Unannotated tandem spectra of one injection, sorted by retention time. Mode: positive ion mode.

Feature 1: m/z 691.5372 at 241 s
MZ: 691.5342,673.5344,631.3334,590.4473,465.3447,451.3458,437.3118,419.2909,413.2730,413.2534,301.1355,301.0811,184.0723,124.9999
Relative: 100,9,1,1,4,3,23,3,2,3,2,2,46,1

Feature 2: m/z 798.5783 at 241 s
MZ: 798.5694,780.5588,391.2843,279.1586,261.1463,184.0730,167.0333,149.0226
Relative: 34,15,100,8,3,4,7,20

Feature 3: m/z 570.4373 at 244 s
MZ: 570.4344,553.4813,553.4225,553.4040,535.4734,517.4620,507.4763,499.4487,489.4660,385.2055,371.2131,281.2451,263.2410,255.2315,177.0905,133.0863,133.0648,119.0856,88.1146
Relative: 100,10,2,1,9,12,3,2,13,4,7,1,1,1,26,2,2,1,1

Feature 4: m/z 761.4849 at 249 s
MZ: 761.4857,744.4569,701.4022,614.1821,219.1743,184.0734,179.1059
Relative: 100,9,4,5,56,4,3

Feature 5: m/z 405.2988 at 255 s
MZ: 405.2978,388.3230,345.2329,322.2122,322.1949,293.1717,280.1515,279.2232,279.1628,278.1452,276.1609,275.1622,261.1507,239.1489,223.0663,209.1272,193.0520,167.0412,167.0305,149.0234,127.1462,113.1347,85.1032,71.0873,57.0742
Relative: 100,4,2,9,4,4,1,1,5,2,1,6,4,4,2,3,3,3,5,46,7,3,4,14,5

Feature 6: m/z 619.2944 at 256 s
MZ: 619.2953,617.3223,601.4262,589.2843,563.2371,563.2123,560.1640,533.2180,417.2143,361.1649,305.0880,117.0098
Relative: 100,1,1,15,5,1,4,2,1,3,1,2

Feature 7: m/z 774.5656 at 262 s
MZ: 774.5599,756.5521,184.0725
Relative: 100,59,19

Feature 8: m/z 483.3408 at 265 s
MZ: 483.3429,468.3213,466.3887,466.3563,465.3556,448.4211,442.3045,442.1992,437.3583,437.3406,425.3416,423.3151,423.0654,402.2559,353.1516,284.1516,283.1771,270.2816,217.0494,178.0920,177.0936,89.0637,88.1171,59.0611
Relative: 100,6,5,3,1,2,5,2,1,1,1,3,2,2,1,7,8,2,2,2,4,2,3,1

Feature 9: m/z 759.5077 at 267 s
MZ: 742.4799,741.5435,741.5156,686.4296,656.4039,655.3954,616.1658,429.3827,360.3210,219.1747,185.0770,184.0737,177.1272
Relative: 26,5,5,4,6,5,4,14,8,100,10,53,10

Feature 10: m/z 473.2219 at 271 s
MZ: 473.2227,417.1592,361.0959,305.0339,229.0024,210.9917,165.0300,147.1167,147.0202
Relative: 45,100,12,5,4,3,4,3,11

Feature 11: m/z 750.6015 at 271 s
MZ: 413.2654,184.0710
Relative: 100,6

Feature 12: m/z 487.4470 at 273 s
MZ: 487.4518,469.3804,469.3599,469.3362,452.4177,427.3547,427.2607,427.2470,404.1853,367.2823,97.0818,97.0751,88.1130,59.0709,59.0624
Relative: 100,28,38,11,11,3,9,45,10,2,4,6,11,3,24

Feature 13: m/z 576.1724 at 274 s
MZ: 576.1689,559.4749,559.3749,541.4598,535.1368,520.1063,479.0810,463.0537,423.0155,383.0844,315.0525,299.0265,88.1131
Relative: 100,9,5,7,9,84,86,32,4,4,6,4,6

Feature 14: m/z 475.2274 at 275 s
MZ: 475.2270,419.1637,418.1637,417.1595,363.1026,361.0961,335.1778,307.0375,305.0332,279.1129,149.0265,148.0241,147.0213
Relative: 62,100,28,17,7,5,7,4,4,4,4,3,9

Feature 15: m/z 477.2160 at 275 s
MZ: 477.2183,417.1604,361.0975,335.1779,305.0350,279.1153,271.2065,243.1747,223.0525,215.1437,213.1635,159.0813
Relative: 6,100,41,59,18,28,21,5,18,11,4,3

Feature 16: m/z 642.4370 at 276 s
MZ: 642.4387,625.4084,625.3170,624.3316,621.3119,569.2581,568.2634,513.1964,512.1945,509.1894,505.3518,487.3435,385.2964,357.2685,239.2372,119.0862
Relative: 23,37,100,6,7,15,3,9,8,5,15,8,11,3,3,5

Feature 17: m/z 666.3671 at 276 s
MZ: 666.3661,621.3087,565.2474,509.1845,453.1211
Relative: 83,100,9,12,4

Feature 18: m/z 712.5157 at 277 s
MZ: 710.1635,695.4364,694.3598,652.1467,644.3165,644.2842,643.2997,621.3322,621.3082,614.4723,609.3104,565.2381,184.0749,90.1193,89.1155,88.1129,74.0600
Relative: 8,8,100,18,5,12,35,22,59,18,7,5,10,4,23,51,4

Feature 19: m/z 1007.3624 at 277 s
MZ: 1007.3548,951.3450,951.2899,951.2653,947.2769,895.2257,644.2994,643.2853,622.2921,621.3047,617.1862,616.1983
Relative: 100,3,18,7,4,40,5,11,3,11,15,5

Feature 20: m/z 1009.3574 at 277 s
MZ: 1009.3552,965.2719,953.3334,953.3024,953.2690,897.2615,897.2316,896.2503,643.2828,622.3259,622.3015,621.2971
Relative: 100,7,7,15,10,10,35,6,40,11,4,4

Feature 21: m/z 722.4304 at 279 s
MZ: 722.4265,621.3103,565.2483,509.1842,102.1282
Relative: 100,61,3,4,43

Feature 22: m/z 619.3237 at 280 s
MZ: 619.3270,431.1530,431.1325
Relative: 100,33,33

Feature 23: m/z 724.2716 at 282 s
MZ: 683.2300,667.1965,623.3153,622.3167,621.3124,103.1313,102.1282
Relative: 100,7,44,17,8,12,37

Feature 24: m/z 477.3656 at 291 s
MZ: 477.3719,459.3744,445.3778,445.3476,435.3526,417.1597,399.3657,394.2179,376.1816,361.1013,335.1789,305.0363,279.1144,271.2192,271.2047,243.1736,239.1457,239.1316,223.0499,213.1597,177.1232,59.0633
Relative: 100,3,5,5,1,35,2,3,1,15,18,6,5,1,5,3,2,4,5,2,2,28

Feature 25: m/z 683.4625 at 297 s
MZ: 683.4595,666.3562,624.4366,623.4531,623.4330,623.3174,622.3099,567.2509,567.2340,567.2131,566.2690,566.2455,511.1989,511.1685,510.1951,413.2910,59.0626
Relative: 100,1,2,1,5,37,9,5,3,1,1,1,5,2,2,3,5

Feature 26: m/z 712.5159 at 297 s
MZ: 712.5229,694.3337,653.4215,653.3821,652.0876,627.4116,621.3157,529.4327,507.4444,313.2611,88.1112,59.0620
Relative: 100,2,7,4,1,2,7,2,8,2,13,2

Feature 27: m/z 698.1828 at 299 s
MZ: 698.1809,696.2830,653.4443,639.4562,638.4521,638.1639,594.1835,594.1628,594.1420,521.1384,515.4626,514.4619
Relative: 37,6,5,100,43,69,6,6,3,11,55,29

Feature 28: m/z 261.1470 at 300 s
MZ: 201.0575,160.0344,160.0018,159.0339,158.9988,142.0885,141.0372,141.0039,140.0026,99.9828,99.0117,98.9773
Relative: 15,19,10,20,9,8,7,22,18,23,9,100

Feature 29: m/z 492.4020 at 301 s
MZ: 492.3999,475.2915,419.2380,363.1710,307.1096,251.0415,102.1282,101.1044,59.0625
Relative: 93,32,13,23,10,5,100,5,6

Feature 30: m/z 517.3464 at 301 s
MZ: 499.3764,467.3367,459.4264,458.4153,434.2542,413.2612,102.1281
Relative: 18,83,100,23,34,11,6

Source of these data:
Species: Homo sapiens
Method: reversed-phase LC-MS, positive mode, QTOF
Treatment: rest
Clinical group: healthy control
Material: plasma
Project: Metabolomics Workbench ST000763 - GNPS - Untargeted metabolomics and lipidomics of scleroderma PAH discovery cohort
